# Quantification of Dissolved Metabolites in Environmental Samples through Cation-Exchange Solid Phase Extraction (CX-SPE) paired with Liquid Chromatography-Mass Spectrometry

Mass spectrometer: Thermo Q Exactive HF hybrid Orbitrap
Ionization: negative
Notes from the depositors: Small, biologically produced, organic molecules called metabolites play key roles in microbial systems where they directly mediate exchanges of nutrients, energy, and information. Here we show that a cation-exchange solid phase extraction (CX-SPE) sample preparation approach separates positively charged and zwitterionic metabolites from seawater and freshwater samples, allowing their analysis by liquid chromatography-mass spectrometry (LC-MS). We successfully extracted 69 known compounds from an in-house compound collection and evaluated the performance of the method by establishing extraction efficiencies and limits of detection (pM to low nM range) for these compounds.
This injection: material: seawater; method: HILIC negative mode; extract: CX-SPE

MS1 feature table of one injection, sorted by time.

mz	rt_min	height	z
119.048	0.94	4.8e4	-
217.073	0.94	4.4e4	-
114.019	0.96	1.3e5	-
206.163	0.96	1.0e5	-
166.957	0.96	6.7e4	-
117.091	0.96	6.6e4	-
260.130	0.96	5.3e4	-
147.019	0.96	4.8e4	-
113.024	0.96	4.3e4	-
88.039	0.96	4.3e4	-
69.008	0.98	1.6e5	-
76.987	0.98	1.4e5	-
200.058	0.98	7.4e4	-
94.004	0.98	6.5e4	-
227.381	0.98	5.6e4	-
66.017	0.98	5.5e4	-
129.045	0.98	5.1e4	-
205.073	0.98	4.8e4	-
232.084	0.98	4.5e4	-
269.104	0.98	3.9e4	-
167.053	0.99	1.3e5	-
227.378	0.99	6.5e4	-
328.156	0.99	6.3e4	-
185.046	0.99	6.1e4	-
144.975	0.99	5.2e4	-
386.183	0.99	5.1e4	-
93.020	0.99	5.0e4	-
166.014	0.99	4.0e4	-
103.029	0.99	3.9e4	-
225.090	1.01	1.9e5	-
191.094	1.01	1.7e5	-
243.100	1.01	8.3e4	-
212.134	1.01	7.3e4	-
226.010	1.01	6.9e4	-
266.117	1.01	5.6e4	-
119.036	1.01	5.6e4	-
251.106	1.01	5.4e4	-
172.070	1.01	5.2e4	-
162.030	1.01	4.9e4	-
214.110	1.01	4.5e4	-
129.030	1.01	4.4e4	-
149.071	1.01	4.0e4	-
240.101	1.01	3.9e4	-
61.001	1.02	3.3e5	-
123.901	1.02	8.6e4	-
124.001	1.04	3.9e4	-
110.939	1.05	4.2e4	-
127.039	1.05	3.8e4	-
61.017	1.09	1.7e5	-
249.971	1.09	1.4e5	-
196.065	1.09	1.1e5	-
210.932	1.09	4.1e4	-
248.055	1.10	1.1e5	-
339.201	1.10	1.0e5	-
238.128	1.10	8.3e4	-
211.912	1.10	4.2e4	-
379.138	1.10	4.1e4	-
214.082	1.12	2.4e5	-
140.071	1.12	7.2e4	-
421.170	1.12	4.3e4	-
127.076	1.12	4.1e4	-
339.905	1.13	5.4e4	-
144.056	1.15	3.0e5	-
172.062	1.15	2.5e5	-
116.025	1.15	2.2e5	-
174.078	1.15	1.9e5	-
161.046	1.15	1.7e5	-
125.035	1.15	1.3e5	-
84.019	1.15	1.0e5	-
137.046	1.15	8.8e4	-
155.036	1.15	8.0e4	-
193.073	1.15	7.6e4	-
241.085	1.15	5.6e4	-
187.073	1.15	5.3e4	-
251.106	1.15	5.0e4	-
134.055	1.15	4.4e4	-
162.030	1.15	3.9e4	-
243.088	1.15	3.9e4	-
123.067	1.16	3.3e5	-
108.019	1.16	3.0e5	-
65.997	1.16	2.9e5	-
134.072	1.16	2.7e5	-
149.046	1.16	2.6e5	-
104.024	1.16	1.9e5	-
210.079	1.16	1.5e5	-
109.051	1.16	1.3e5	-
158.047	1.16	1.3e5	-
151.062	1.16	1.2e5	-
94.040	1.16	1.2e5	-
148.062	1.16	1.2e5	-
135.031	1.16	1.2e5	-
146.035	1.16	1.2e5	-
146.047	1.16	1.1e5	-
133.059	1.16	1.0e5	-
122.072	1.16	9.5e4	-
176.057	1.16	7.9e4	-
178.073	1.16	7.3e4	-
189.089	1.16	6.7e4	-
119.036	1.16	6.5e4	-
205.073	1.16	6.0e4	-
164.057	1.16	5.8e4	-
117.020	1.16	5.6e4	-
192.089	1.16	5.6e4	-
214.110	1.16	5.2e4	-
154.061	1.16	5.1e4	-
217.085	1.16	5.0e4	-
240.101	1.16	4.7e4	-
207.089	1.16	4.3e4	-
179.093	1.16	4.1e4	-
117.055	1.16	4.1e4	-
153.066	1.16	4.0e4	-
129.045	1.16	3.9e4	-
170.101	1.18	5.4e4	-
61.010	1.18	4.8e4	-
112.014	1.18	4.6e4	-
91.039	1.20	4.5e4	-
89.014	1.21	1.4e5	-
66.017	1.21	5.7e4	-
90.009	1.23	2.7e5	-
93.008	1.23	2.5e5	-
162.078	1.23	2.4e5	-
69.008	1.23	1.9e5	-
107.037	1.23	1.2e5	-
140.046	1.23	8.1e4	-
93.028	1.23	4.5e4	-
115.014	1.23	4.4e4	-
386.183	1.23	4.2e4	-
172.070	1.23	4.2e4	-
132.020	1.23	3.7e4	-
167.053	1.26	1.5e5	-
133.065	1.26	6.6e4	-
326.188	1.29	6.2e4	-
235.954	1.29	4.7e4	-
170.082	1.29	4.6e4	-
285.272	1.29	4.6e4	-
311.169	1.30	3.2e5	1
355.099	1.30	1.6e5	-
337.907	1.30	1.1e5	-
198.954	1.30	4.5e4	-
250.145	1.30	4.4e4	-
207.050	1.30	4.3e4	-
257.240	1.30	4.1e4	-
136.991	1.32	5.9e4	-
297.154	1.34	1.6e5	-
69.008	1.35	2.3e5	-
108.019	1.35	2.1e5	-
227.202	1.35	2.1e5	-
76.987	1.35	1.3e5	-
98.035	1.35	8.8e4	-
298.944	1.35	5.9e4	-
193.073	1.35	5.6e4	-
137.071	1.35	5.3e4	-
178.054	1.35	5.1e4	-
93.028	1.35	4.9e4	-
97.003	1.35	4.8e4	-
215.105	1.35	4.7e4	-
187.081	1.35	4.7e4	-
269.104	1.35	4.6e4	-
172.051	1.35	4.2e4	-
215.069	1.35	4.2e4	-
205.051	1.35	3.9e4	-
61.001	1.37	2.7e5	-
238.072	1.37	1.5e5	-
277.145	1.37	7.2e4	-
169.834	1.37	4.4e4	-
334.182	1.38	1.5e5	1
165.041	1.38	1.3e5	-
271.993	1.38	6.7e4	-
379.069	1.38	6.2e4	-
223.029	1.38	5.2e4	-
393.082	1.38	5.2e4	-
279.161	1.38	5.0e4	-
317.107	1.40	1.0e5	-
251.096	1.40	8.8e4	-
209.086	1.40	8.1e4	-
252.088	1.40	7.1e4	-
273.992	1.40	6.8e4	-
317.140	1.40	5.1e4	-
313.080	1.40	4.7e4	-
228.205	1.40	4.3e4	-
287.106	1.40	4.1e4	-
80.024	1.40	3.7e4	-
239.129	1.41	2.6e5	1
168.989	1.41	1.8e5	-
212.979	1.41	9.7e4	-
76.003	1.41	6.7e4	-
181.159	1.43	1.3e5	-
421.113	1.43	1.1e5	-
213.186	1.43	6.5e4	-
271.156	1.43	6.3e4	-
265.159	1.43	6.1e4	-
295.156	1.43	5.8e4	-
257.177	1.43	5.6e4	-
96.045	1.43	4.5e4	-
267.161	1.45	2.2e5	-
326.086	1.45	2.1e5	-
210.041	1.45	1.0e5	-
233.155	1.45	6.9e4	-
236.106	1.45	6.1e4	-
224.057	1.45	5.9e4	-
